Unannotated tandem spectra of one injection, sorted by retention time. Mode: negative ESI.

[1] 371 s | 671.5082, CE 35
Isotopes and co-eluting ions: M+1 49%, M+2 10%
90.973 100
646.900 100
255.231 99
634.348 99
290.242 96
96.104 96
131.921 95
126.166 92
576.277 91
152.922 85

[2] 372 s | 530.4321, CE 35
84.009 100
490.690 46
471.095 43
469.181 40
116.058 38
118.916 38

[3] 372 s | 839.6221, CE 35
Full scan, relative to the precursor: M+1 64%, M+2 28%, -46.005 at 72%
281.248 100
795.557 91
279.233 79
609.683 64
160.173 61
764.280 61
591.364 59
193.233 57
253.217 57
379.336 57

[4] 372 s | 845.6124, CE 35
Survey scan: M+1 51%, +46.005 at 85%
777.579 100
255.231 72
785.612 66
281.247 58
774.460 52
839.298 51
572.854 49
651.201 48
639.269 48
377.361 41

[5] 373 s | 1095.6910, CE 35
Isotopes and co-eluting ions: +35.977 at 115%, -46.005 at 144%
1062.398 100
1061.448 93
573.545 90
445.112 87
398.884 84
760.855 84
179.154 78
434.963 78
202.024 77
208.225 76

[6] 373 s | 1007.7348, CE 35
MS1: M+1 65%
281.247 100
293.211 51
295.226 15
518.171 10
329.231 10
237.004 9
272.337 8
633.836 8
221.994 7
154.026 6

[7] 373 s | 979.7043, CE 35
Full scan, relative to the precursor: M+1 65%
255.231 100
705.091 24
295.226 23
253.216 21
309.206 21
281.247 20
590.577 20
293.211 20
247.960 19
711.129 19

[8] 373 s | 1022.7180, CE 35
281.247 100
282.251 38
872.556 21
746.297 20
818.562 20
224.886 19
314.660 18
305.352 18
268.039 17
281.772 16

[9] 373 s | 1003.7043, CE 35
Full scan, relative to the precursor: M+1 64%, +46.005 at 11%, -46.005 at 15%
281.247 100
295.226 41
980.776 37
427.496 30
271.770 29
479.979 28
530.171 27
369.325 26
187.788 23
147.051 22

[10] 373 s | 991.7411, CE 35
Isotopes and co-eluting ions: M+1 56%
281.247 100
382.102 37
537.389 36
443.321 36
400.189 35
478.449 35
668.036 34
421.458 33
589.707 33
399.762 32

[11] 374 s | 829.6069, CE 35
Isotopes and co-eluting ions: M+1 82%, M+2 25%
829.610 100
281.247 42
615.752 17
279.232 15
330.087 15
240.969 14
714.000 14
708.812 14
793.496 14
632.765 13

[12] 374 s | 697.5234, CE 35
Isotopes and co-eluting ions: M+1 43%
281.247 100
295.227 37
480.297 28
465.027 21
583.297 19
296.828 19
108.119 19
653.348 18
234.911 17
102.134 17

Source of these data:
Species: Homo sapiens
Mass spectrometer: Obitrap ID-X Tribrid
Study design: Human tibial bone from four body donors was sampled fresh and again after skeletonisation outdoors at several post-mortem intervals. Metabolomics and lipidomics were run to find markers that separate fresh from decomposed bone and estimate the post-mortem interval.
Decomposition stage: Fresh
Material: tibial bone
Time: 2-10 days (fresh, pre-placement)
Method: HILIC, negative ESI, metabolomics
Clinical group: deceased body donor
Data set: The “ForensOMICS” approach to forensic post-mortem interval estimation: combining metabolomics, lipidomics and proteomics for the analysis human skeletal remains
